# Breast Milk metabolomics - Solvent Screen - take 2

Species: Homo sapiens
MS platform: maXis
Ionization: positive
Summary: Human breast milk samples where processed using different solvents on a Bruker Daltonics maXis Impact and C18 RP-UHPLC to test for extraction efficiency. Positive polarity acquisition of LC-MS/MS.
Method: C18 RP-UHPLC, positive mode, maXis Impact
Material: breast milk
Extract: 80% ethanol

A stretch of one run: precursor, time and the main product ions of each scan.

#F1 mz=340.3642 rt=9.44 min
88.0794: 23
107.0864: 10
116.1024: 7
130.1461: 8
134.1107: 9
137.0226: 7
173.0308: 9
174.1624: 9
182.1649: 7
184.0759: 8
219.1777: 8
222.9879: 7
245.2321: 7
264.2777: 11
271.3284: 7
282.2869: 7
296.3057: 8
303.3093: 9
338.1336: 9
338.2900: 14
338.3457: 7
340.3648: 100

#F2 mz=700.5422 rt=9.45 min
83.0561: 5
101.0636: 5
115.0445: 5
124.9999: 5
180.0514: 5
184.0770: 100
185.0827: 11
223.0710: 5
239.2656: 5
248.2549: 5
308.3072: 7
313.2853: 7
337.2815: 35
338.2863: 8
339.2924: 13
364.2658: 9
390.2859: 5
514.4608: 6
534.3476: 5
559.5164: 6
698.4724: 18
698.9729: 20

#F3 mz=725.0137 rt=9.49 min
87.0466: 100
88.0472: 12
117.0922: 21
145.0887: 18
146.9858: 10
157.1266: 16
175.1376: 12
184.0764: 15
200.1306: 11
203.1331: 55
233.1835: 28
261.1775: 19
337.2845: 30
338.2837: 13
341.2043: 19
390.2782: 10
399.2461: 12
534.3472: 13
591.3766: 10
649.4326: 10
704.4714: 12
706.4618: 10

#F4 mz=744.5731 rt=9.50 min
99.0873: 5
105.0723: 5
109.1030: 6
111.1238: 5
120.9703: 6
123.1199: 6
137.1379: 6
176.1577: 5
184.0773: 34
185.0818: 6
263.2438: 5
267.2782: 13
306.2899: 9
311.3137: 6
337.2797: 8
341.3131: 11
601.5366: 28
602.5381: 8
603.5506: 100
604.5546: 46
605.5612: 19
606.5693: 5

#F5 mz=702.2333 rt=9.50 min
81.0737: 11
93.0726: 9
167.0596: 10
173.1233: 8
184.0778: 100
185.0801: 11
223.0706: 12
279.2824: 9
281.0584: 8
285.0187: 10
299.0674: 15
308.2929: 9
337.2829: 35
338.2811: 9
339.2987: 8
355.0786: 32
357.0787: 16
359.0433: 8
365.1123: 21
371.1154: 10
429.1001: 18
698.9747: 12

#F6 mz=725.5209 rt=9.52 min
87.0466: 100
115.0777: 36
117.0930: 21
120.9736: 19
145.0898: 37
175.1366: 34
184.0806: 41
200.1280: 18
203.1346: 66
204.1445: 15
233.1810: 26
261.1798: 24
279.2873: 19
319.2204: 19
337.2843: 47
338.2917: 18
341.2089: 18
359.2128: 15
361.2900: 19
533.3433: 17
591.3958: 15
649.4411: 21

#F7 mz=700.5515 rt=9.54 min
125.0024: 7
125.1059: 7
133.1082: 8
148.1291: 7
184.0798: 100
185.0820: 12
225.0556: 8
279.2751: 19
281.0608: 10
299.0682: 8
313.2850: 17
337.2824: 60
338.2921: 16
339.3037: 14
340.2944: 11
345.0047: 7
355.0832: 26
364.2806: 17
365.1166: 20
618.9283: 7
698.4679: 26
698.9686: 15

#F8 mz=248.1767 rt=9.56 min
55.0355: 9
59.0865: 8
83.0663: 11
93.0350: 6
124.0910: 100
124.8616: 12
125.0940: 21
136.0674: 6
148.0915: 27
149.0891: 12
163.0914: 9
165.1187: 15
166.1083: 9
189.1176: 6
206.1450: 7
232.0798: 6

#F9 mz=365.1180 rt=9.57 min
86.0984: 8
107.0897: 10
121.8365: 6
133.1012: 6
137.0195: 6
145.1008: 6
151.0785: 7
184.0765: 21
185.0440: 8
187.1648: 8
208.2163: 6
235.1726: 6
236.2536: 8
241.1767: 6
262.2592: 8
264.2740: 10
271.2541: 7
307.3112: 6
335.1830: 6
347.0936: 7
363.2975: 7
365.1169: 100

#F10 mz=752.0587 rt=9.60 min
87.0461: 100
99.0829: 36
117.0934: 36
145.0919: 19
146.9826: 16
149.1362: 17
159.1407: 15
175.1376: 20
200.1286: 21
203.1331: 84
233.1809: 26
261.1771: 31
284.7148: 16
313.1902: 16
319.2170: 14
361.2798: 30
392.3030: 26
418.2718: 15
466.3522: 14
515.3342: 14
631.4131: 16
705.4579: 18

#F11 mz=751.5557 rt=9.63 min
87.0458: 100
93.0761: 16
117.0928: 47
119.0883: 11
139.0736: 15
145.0899: 32
175.1360: 30
200.1254: 15
203.1323: 69
229.1442: 14
231.1643: 12
233.1811: 34
234.1833: 11
261.1732: 26
291.2208: 13
307.3023: 12
319.2159: 12
361.2805: 18
399.2389: 11
649.4332: 18
694.5320: 16
707.4875: 12

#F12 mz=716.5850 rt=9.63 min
87.0454: 7
184.0765: 14
236.2455: 8
252.2742: 16
253.2778: 11
264.2733: 100
265.2783: 16
266.2666: 6
272.2688: 13
282.2866: 10
283.3338: 6
337.2733: 10
506.5034: 10
518.3901: 6
518.5032: 43
519.5059: 18
520.5201: 7
536.5147: 19
537.5199: 7
577.5317: 10
578.5314: 7
640.9299: 7

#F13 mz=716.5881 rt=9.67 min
79.0564: 12
108.0084: 11
159.1241: 13
184.0778: 29
203.1568: 14
252.2734: 21
253.1757: 13
253.2794: 11
264.2766: 100
265.2764: 25
266.2989: 11
282.2840: 29
491.3949: 11
506.5031: 18
518.5092: 20
519.5070: 16
520.5193: 14
537.5278: 17
559.2697: 13
573.5342: 12
575.5143: 17
577.5355: 33

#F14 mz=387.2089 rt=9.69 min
90.0289: 9
147.1227: 11
148.8543: 13
149.0484: 14
157.0232: 13
183.0867: 13
199.0264: 10
200.0936: 17
255.2291: 14
283.1558: 11
284.1650: 15
299.1592: 11
313.7927: 14
324.3268: 10
341.0319: 14
341.2057: 23
342.2151: 15
384.3045: 11
385.1545: 12
385.2616: 60
385.3419: 12
387.2076: 100

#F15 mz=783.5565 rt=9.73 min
87.0464: 25
88.0484: 4
115.0776: 4
117.0934: 8
145.0920: 5
175.1353: 8
184.0777: 100
185.0811: 11
203.1324: 21
204.1381: 5
233.1786: 6
255.1730: 5
319.2191: 4
341.2049: 3
417.2498: 4
457.2875: 3
707.4534: 3

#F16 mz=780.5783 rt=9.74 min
87.0463: 100
88.0481: 11
89.0527: 11
117.0939: 52
175.1358: 21
184.0793: 52
203.1338: 46
204.1400: 11
217.1815: 13
233.1803: 22
261.1777: 27
262.1785: 12
291.2232: 11
319.2195: 13
341.2032: 11
349.2598: 12
399.2368: 11
417.2588: 16
573.3738: 16
616.4833: 14
631.4183: 11
707.4856: 11

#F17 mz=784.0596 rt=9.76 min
87.0468: 32
115.0792: 4
117.0938: 8
145.0881: 9
157.1266: 4
175.1371: 11
184.0781: 100
185.0838: 4
197.1188: 5
200.1268: 11
203.1324: 27
233.1796: 12
255.1588: 5
258.1658: 4
261.1759: 9
313.2059: 4
319.2195: 5
533.3441: 5
534.3588: 3
631.4094: 4
762.5288: 5
765.5234: 4

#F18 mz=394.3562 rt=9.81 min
50.0686: 1
94.0666: 1
105.0741: 1
106.0668: 1
119.0885: 1
127.0737: 1
134.0993: 16
135.0991: 1
151.0406: 1
152.0734: 1
179.0411: 1
271.8513: 1
322.1978: 1
322.2610: 3
323.2664: 3
324.2699: 1
334.1219: 1
355.2602: 1
365.3435: 1
369.1914: 1
388.3847: 1
394.3573: 100

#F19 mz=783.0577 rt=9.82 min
87.0465: 40
99.0809: 19
108.0874: 14
117.0934: 30
145.0935: 12
157.1228: 9
175.1382: 9
184.0785: 100
200.1257: 18
203.1328: 38
229.1489: 10
233.1786: 14
261.1743: 34
279.1867: 10
417.2541: 14
533.3508: 12
591.3883: 11
616.4771: 10
649.4427: 15
707.4758: 11
708.4635: 10
762.5301: 12

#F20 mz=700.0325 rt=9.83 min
88.0537: 15
99.0827: 16
109.1041: 19
115.0767: 24
117.0939: 59
133.0886: 19
157.1251: 100
158.1352: 20
175.1343: 23
177.1270: 15
184.0772: 55
252.2706: 23
264.2755: 88
265.2776: 18
282.2850: 28
337.2827: 37
339.2979: 18
365.1097: 25
371.2539: 26
431.3212: 16
520.5190: 29
698.4617: 36

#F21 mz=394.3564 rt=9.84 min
134.0996: 17
135.1036: 3
150.0712: 1
251.1690: 1
322.2616: 2
323.2679: 4
324.2685: 1
355.2575: 1
394.3565: 100

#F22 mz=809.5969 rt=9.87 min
87.0466: 100
88.0465: 14
115.0778: 13
117.0933: 52
145.0886: 30
157.1238: 11
175.1366: 37
184.0773: 32
200.1246: 23
203.1326: 56
204.1343: 20
229.1464: 13
233.1803: 25
255.1662: 11
258.1676: 14
261.1765: 33
319.2206: 23
359.2090: 11
417.2533: 23
475.3035: 15
625.5353: 19
766.5114: 14

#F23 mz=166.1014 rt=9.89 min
51.9970: 3
83.0624: 12
84.0465: 5
99.0454: 7
106.0583: 6
107.0614: 13
107.9213: 4
108.0831: 11
123.0936: 5
124.0062: 6
124.0899: 100
125.0918: 17
139.1297: 3
140.0622: 7
148.0869: 5

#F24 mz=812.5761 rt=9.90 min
87.0461: 100
88.0503: 20
115.0764: 31
117.0938: 64
145.0900: 24
157.1260: 14
175.1350: 25
184.0777: 40
200.1265: 44
203.1323: 89
204.1361: 24
229.1471: 16
233.1799: 49
255.1583: 14
258.1651: 17
261.1735: 49
262.1733: 14
291.2226: 22
341.1981: 16
417.2559: 30
457.2932: 18
649.4256: 14

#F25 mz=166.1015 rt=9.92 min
83.0633: 14
84.0648: 5
101.0518: 6
107.0609: 5
117.0879: 5
123.9864: 5
124.0550: 4
124.0892: 100
125.0927: 13
125.1602: 3
126.0871: 4
139.1228: 6
150.1279: 5

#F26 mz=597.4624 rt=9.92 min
89.0619: 6
91.0731: 7
95.0853: 5
107.0877: 6
117.0900: 5
125.0979: 6
143.0924: 5
151.1161: 5
165.1369: 5
177.1161: 6
183.2131: 5
279.2372: 6
285.2519: 6
303.2337: 5
317.2160: 65
318.2193: 13
319.2208: 5
320.2205: 9
371.2331: 5
497.3803: 7
531.4055: 10
597.4644: 100

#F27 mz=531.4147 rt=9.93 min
69.9522: 9
95.0853: 9
96.0921: 9
105.0025: 100
106.0093: 8
106.9988: 12
117.0943: 8
135.0935: 8
135.1258: 9
163.0462: 9
227.1816: 8
236.9172: 10
256.1891: 13
273.1909: 14
291.2039: 9
345.2161: 26
346.2214: 10
365.1136: 58
366.1153: 13
485.3281: 10
529.4089: 8
531.4114: 31

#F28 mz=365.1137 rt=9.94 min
100.1147: 7
105.0739: 8
107.0845: 8
108.0908: 10
109.1018: 9
131.0869: 7
135.1212: 7
137.1343: 7
145.0993: 8
147.1240: 8
157.1054: 7
161.1378: 8
184.0765: 14
185.0502: 7
217.1900: 7
221.1514: 7
242.3024: 7
264.2761: 13
329.3058: 6
347.1026: 7
350.3276: 7
365.1139: 100

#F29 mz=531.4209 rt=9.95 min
85.1034: 4
97.1078: 3
105.0030: 100
106.0062: 11
107.0000: 6
123.0145: 4
127.1475: 3
159.0135: 5
177.0266: 8
213.1779: 4
273.1950: 9
291.2071: 6
345.2163: 12
346.2171: 4
365.1131: 8

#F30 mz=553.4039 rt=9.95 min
263.2042: 8
312.1775: 4
313.1880: 100
314.1924: 21
315.1862: 4
553.4026: 45

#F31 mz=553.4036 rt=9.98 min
133.0905: 6
142.9452: 4
195.1306: 3
250.7771: 4
263.2030: 11
270.2484: 26
270.2897: 4
271.2532: 13
272.2574: 4
273.1408: 3
288.2600: 4
299.3108: 3
311.2977: 3
313.1879: 100
314.1900: 19
315.1869: 5
518.4470: 4
550.6423: 5
551.6439: 6
553.4008: 47

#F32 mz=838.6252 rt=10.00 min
87.0463: 100
88.0494: 33
99.0811: 20
115.0778: 21
117.0930: 65
145.0889: 37
157.1281: 17
175.1334: 41
200.1289: 20
203.1341: 82
204.1381: 26
229.1512: 21
233.1797: 25
261.1780: 38
407.3064: 18
417.2595: 16
457.3027: 15
465.3516: 18
482.3695: 16
533.3431: 18
649.4323: 15
823.5497: 21

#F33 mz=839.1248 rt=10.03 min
87.0464: 100
99.0833: 11
115.0787: 10
117.0936: 38
145.0882: 17
157.1290: 16
175.1362: 31
200.1270: 22
203.1325: 61
229.1512: 18
233.1810: 21
234.1806: 9
261.1780: 24
291.2218: 18
341.2003: 14
357.2047: 9
417.2555: 13
435.3239: 12
591.3807: 14
707.4761: 9
823.5547: 14
839.1359: 9

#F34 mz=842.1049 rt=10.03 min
87.0462: 100
99.0826: 12
117.0936: 57
118.0961: 17
145.0906: 59
157.1272: 22
175.1361: 34
177.1264: 19
200.1282: 40
203.1339: 82
204.1375: 33
233.1838: 40
261.1701: 23
262.1850: 16
291.2264: 18
341.1976: 21
349.2677: 13
399.2417: 19
417.2597: 13
475.2933: 16
533.3470: 15
820.5884: 15

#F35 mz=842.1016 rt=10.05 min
87.0457: 83
88.0514: 23
115.0785: 30
117.0931: 54
118.0971: 18
145.0882: 37
157.1244: 29
175.1376: 19
176.1415: 16
200.1280: 18
201.1273: 16
203.1325: 100
233.1813: 33
261.1756: 23
262.1790: 12
291.2250: 18
313.2051: 19
319.2240: 22
399.2434: 17
417.2627: 24
533.3511: 16
765.5186: 14

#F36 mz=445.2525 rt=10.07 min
149.0220: 9
149.1360: 10
155.0716: 8
185.1588: 7
239.2244: 13
268.9713: 11
279.1602: 7
287.0002: 13
308.1806: 10
338.9615: 7
339.0347: 6
341.2019: 6
342.2047: 9
389.2197: 7
399.2452: 35
400.2488: 9
401.2499: 7
415.1710: 9
442.3819: 9
443.2646: 8
443.3412: 9
445.2532: 100

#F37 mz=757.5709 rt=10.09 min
99.0849: 12
101.1002: 16
115.0778: 43
117.0931: 42
157.1259: 69
157.1651: 12
175.1376: 32
184.0787: 100
200.1272: 14
215.1703: 18
233.1814: 24
255.1640: 13
273.2061: 21
298.2039: 13
366.1154: 13
371.2454: 16
423.2862: 13
469.3348: 17
478.3263: 12
540.4291: 15
597.4744: 12
734.0128: 15

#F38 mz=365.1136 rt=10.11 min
132.0949: 5
173.0964: 7
180.9196: 6
184.0752: 8
190.9019: 7
199.0824: 8
203.0571: 7
213.1744: 7
243.1417: 6
264.2801: 8
284.1775: 4
305.3144: 7
306.0930: 8
319.2002: 5
324.3246: 5
347.1073: 7
363.1043: 6
365.1125: 100

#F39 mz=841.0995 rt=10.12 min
81.0322: 21
87.0459: 100
99.0843: 20
100.0868: 18
114.0892: 19
117.0933: 27
145.0876: 31
166.1270: 20
175.1369: 32
197.1210: 19
198.9843: 19
201.1269: 23
203.1353: 38
233.1796: 24
261.1725: 19
275.9932: 19
359.2122: 24
458.2892: 20
507.4052: 55
588.5556: 21
762.5099: 18
764.5057: 21

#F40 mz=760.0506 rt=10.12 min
85.0684: 16
97.0673: 16
99.0804: 13
100.0859: 14
117.0920: 25
157.1269: 100
173.1409: 12
184.0770: 71
185.0809: 23
192.1758: 12
215.1703: 38
231.1662: 13
233.1810: 18
293.2299: 13
309.2453: 14
331.2527: 19
371.2480: 16
422.2931: 12
487.3302: 15
488.3357: 14
757.0105: 15
757.5112: 16

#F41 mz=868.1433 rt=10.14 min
87.0455: 75
99.0843: 21
100.0840: 12
117.0932: 54
145.0868: 33
157.1265: 11
159.1403: 17
175.1372: 24
176.1358: 11
200.1241: 35
203.1321: 100
233.1797: 33
234.1827: 17
261.1726: 48
291.2215: 14
319.2157: 15
528.4001: 13
702.5208: 17
705.4589: 11
707.4750: 16
785.5250: 13
823.5571: 11

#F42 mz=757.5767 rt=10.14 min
97.0748: 18
99.0825: 31
99.1008: 15
101.0757: 16
115.0808: 15
118.0967: 17
145.0898: 16
157.1249: 100
158.1284: 37
159.1378: 21
175.1382: 21
176.7934: 17
177.1213: 15
184.0782: 65
203.1733: 16
215.1703: 26
229.1515: 33
273.2106: 26
279.1762: 14
353.2351: 16
487.3541: 16
734.0123: 17

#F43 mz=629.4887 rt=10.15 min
109.1039: 5
124.1236: 5
133.1044: 5
136.0888: 5
180.1557: 6
187.1465: 6
281.0361: 5
287.0097: 5
293.2197: 5
295.1189: 5
316.9382: 5
317.2173: 19
318.2156: 13
321.3456: 7
347.2274: 6
357.0656: 5
357.2751: 5
373.2920: 7
513.0175: 6
537.0308: 5
627.4924: 6
629.4913: 100

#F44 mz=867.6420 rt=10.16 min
87.0466: 82
101.0964: 21
115.0772: 19
117.0933: 100
118.0974: 17
145.0888: 24
157.1250: 17
171.1039: 16
175.1387: 36
200.1256: 25
203.1324: 84
229.1475: 13
233.1785: 51
261.1751: 47
291.2231: 33
319.2184: 18
399.2428: 15
407.3038: 15
475.2977: 11
533.3541: 12
533.4282: 13
649.4254: 18

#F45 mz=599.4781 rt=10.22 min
105.9192: 9
111.1210: 10
133.0868: 11
135.1165: 12
177.1174: 8
189.1725: 9
195.1029: 8
223.1781: 9
233.1835: 8
244.2246: 8
270.2469: 11
271.2282: 8
313.2830: 16
314.2751: 9
317.2144: 65
318.2218: 23
319.2218: 15
499.3961: 10
533.4314: 8
534.4291: 10
565.4959: 9
599.4790: 100

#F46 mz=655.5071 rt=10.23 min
89.0638: 11
99.0849: 15
101.0737: 14
123.1223: 14
170.1249: 11
170.9868: 15
227.0466: 15
239.1715: 11
239.1961: 14
241.2420: 10
269.2510: 11
300.2672: 12
300.3016: 12
313.2809: 13
317.2130: 40
320.3697: 11
375.2632: 16
434.0659: 11
611.4510: 10
639.5208: 10
653.4785: 24
655.5093: 100

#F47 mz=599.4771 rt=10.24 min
91.0578: 7
95.0854: 8
96.0569: 9
119.0967: 7
125.0599: 7
125.1033: 8
133.0927: 7
136.0863: 9
139.1108: 9
153.1337: 7
163.0712: 7
171.1036: 7
198.1435: 7
311.2582: 7
313.2844: 15
317.2149: 88
318.2175: 13
319.2229: 9
366.1634: 8
499.3904: 9
549.5092: 9
599.4785: 100

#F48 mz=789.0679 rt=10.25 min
86.0982: 14
103.0397: 14
115.0775: 25
117.0898: 19
157.1248: 100
159.1318: 19
166.1319: 13
175.1362: 23
178.1252: 13
184.0769: 30
206.1431: 21
215.1675: 17
233.1798: 16
235.1717: 20
264.1956: 14
273.2082: 15
331.2585: 17
356.9477: 13
371.2457: 18
469.3347: 12
487.3328: 15
786.5241: 18

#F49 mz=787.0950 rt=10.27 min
87.0467: 21
90.8776: 10
115.0750: 14
117.0937: 22
117.8547: 10
141.1298: 11
157.1272: 100
175.1406: 21
177.1170: 11
184.0775: 51
186.0843: 10
215.1686: 23
219.1746: 10
233.1798: 27
250.0842: 10
258.1684: 11
418.2737: 11
522.4295: 11
527.3713: 11
545.3755: 11
559.4407: 18
785.5303: 22

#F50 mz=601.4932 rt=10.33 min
85.1069: 6
107.0927: 6
138.1397: 7
154.1311: 5
161.1655: 5
183.1431: 5
221.1839: 5
231.1420: 5
273.9756: 5
317.2169: 15
318.2845: 6
319.2322: 49
320.2365: 15
323.2071: 7
325.2176: 10
327.2650: 5
368.1143: 5
399.2360: 5
532.6263: 5
535.0010: 5
599.4730: 7
601.4926: 100

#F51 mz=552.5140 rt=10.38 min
107.0953: 4
133.0889: 5
166.0970: 4
173.0632: 4
203.9400: 4
207.9283: 4
227.2073: 6
235.0035: 4
270.1960: 5
270.2501: 100
270.7485: 5
271.2549: 16
282.2875: 6
288.2579: 9
309.2863: 4
311.2946: 6
352.3342: 4
370.3416: 7
371.3360: 4
468.1148: 4
550.6486: 6
552.5203: 7

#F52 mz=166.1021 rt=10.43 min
56.9091: 4
83.0655: 18
84.0649: 4
93.0633: 9
93.1266: 3
106.9167: 7
107.0628: 15
111.0674: 5
112.0774: 7
122.0776: 6
123.0967: 5
124.0906: 100
125.0923: 16
149.0931: 4

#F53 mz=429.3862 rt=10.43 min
119.0862: 8
137.0980: 6
149.1004: 15
163.1165: 13
164.0869: 10
165.0952: 100
166.1006: 14
173.1012: 9
174.1428: 8
175.1182: 9
177.0947: 20
177.1333: 13
178.1008: 10
179.1151: 7
191.1104: 17
192.1342: 6
205.1277: 28
206.1225: 8
219.1428: 10
401.3513: 8
427.3137: 33
429.3824: 19

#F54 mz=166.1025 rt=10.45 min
83.0647: 13
104.9423: 4
107.0625: 11
108.0503: 4
108.0834: 4
108.1082: 4
123.9121: 3
124.0908: 100
125.0889: 4
126.0958: 4
139.1004: 3
149.1345: 5
166.0996: 5

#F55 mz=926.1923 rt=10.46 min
87.0467: 100
99.0824: 19
101.0985: 21
115.0809: 28
117.0950: 46
145.0917: 22
157.1264: 15
171.1027: 14
200.1302: 33
203.1316: 89
229.1460: 49
233.1836: 27
261.1753: 21
279.1950: 15
453.3197: 14
475.2960: 22
591.3786: 15
708.4826: 14
766.5305: 16
922.0367: 43
923.0439: 31
924.0430: 15

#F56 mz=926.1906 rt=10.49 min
87.0466: 100
99.0848: 17
108.0853: 18
115.0785: 29
117.0942: 37
145.0895: 28
175.1406: 14
200.1302: 32
203.1335: 45
204.1377: 18
229.1528: 28
233.1797: 21
249.1754: 14
261.1859: 25
275.2226: 14
291.2208: 23
319.2188: 16
359.2129: 16
465.3582: 23
790.0159: 22
922.0327: 86
923.0518: 49

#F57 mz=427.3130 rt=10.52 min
136.0983: 12
149.0946: 11
160.1250: 9
165.0932: 16
167.1049: 13
170.9793: 10
177.0893: 9
205.1277: 16
205.2018: 9
219.1341: 9
239.1595: 13
331.2823: 9
338.1344: 11
341.2531: 11
345.9879: 12
359.2962: 9
366.1225: 9
367.2074: 10
377.0169: 9
381.2632: 16
381.3370: 9
427.3136: 100

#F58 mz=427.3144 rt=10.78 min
82.9048: 9
85.0692: 14
115.9662: 10
155.1147: 12
165.1000: 7
178.1191: 11
198.7842: 9
199.1319: 10
201.0892: 8
259.0888: 9
266.2997: 8
287.1133: 7
314.2076: 8
324.3355: 8
340.3671: 9
356.3733: 7
364.9471: 7
365.6881: 8
381.2663: 10
382.2568: 7
425.3049: 8
427.3156: 100

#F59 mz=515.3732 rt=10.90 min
190.9149: 7
193.1961: 11
200.9768: 9
219.8843: 7
254.1119: 13
256.2618: 8
257.2812: 8
283.1794: 8
291.1940: 9
349.1267: 8
369.2328: 8
408.7990: 8
411.2892: 11
427.8267: 12
469.3351: 18
498.3200: 10
501.9523: 13
512.7888: 8
513.3562: 8
513.4283: 8
513.5294: 10
515.3727: 100

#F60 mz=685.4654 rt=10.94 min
87.0486: 5
117.0954: 2
145.0909: 2
157.1275: 2
175.1401: 3
200.1241: 2
203.1348: 3
229.1495: 2
255.1720: 2
359.2283: 3
394.2585: 2
475.3130: 3
481.3932: 2
496.2884: 4
497.2908: 4
553.3540: 4
597.4061: 2
608.4227: 4
609.4164: 5
649.4310: 3
665.4879: 3
685.4650: 100

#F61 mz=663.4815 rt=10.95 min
131.0438: 3
136.0687: 8
175.1431: 5
307.1207: 4
380.6956: 4
383.1568: 29
387.9562: 4
439.2218: 40
440.2241: 14
440.2709: 3
441.2355: 4
495.2874: 100
496.2906: 36
497.2919: 9
499.2962: 4
551.3535: 60
552.3563: 25
553.3591: 8
607.4178: 31
608.4235: 24
609.4261: 5
663.4799: 16

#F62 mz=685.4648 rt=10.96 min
87.0479: 5
117.0975: 3
177.1243: 2
203.1352: 4
261.1782: 2
319.2283: 2
385.2586: 2
417.2637: 4
440.2278: 3
452.8030: 2
475.3095: 4
495.2870: 2
496.2900: 2
497.2911: 5
533.3613: 2
551.4074: 2
552.3599: 4
553.3542: 5
609.4247: 5
664.4960: 2
665.4874: 5
685.4644: 100

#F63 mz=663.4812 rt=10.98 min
87.0485: 6
99.0451: 5
136.0687: 6
137.0763: 7
165.0937: 5
203.1329: 7
261.2039: 4
268.8384: 5
327.0888: 6
383.1574: 7
439.2207: 48
440.2255: 12
441.2268: 5
495.2871: 100
496.2906: 52
497.2944: 9
551.3494: 76
552.3550: 45
553.3533: 7
607.4162: 43
608.4175: 17
663.4778: 14
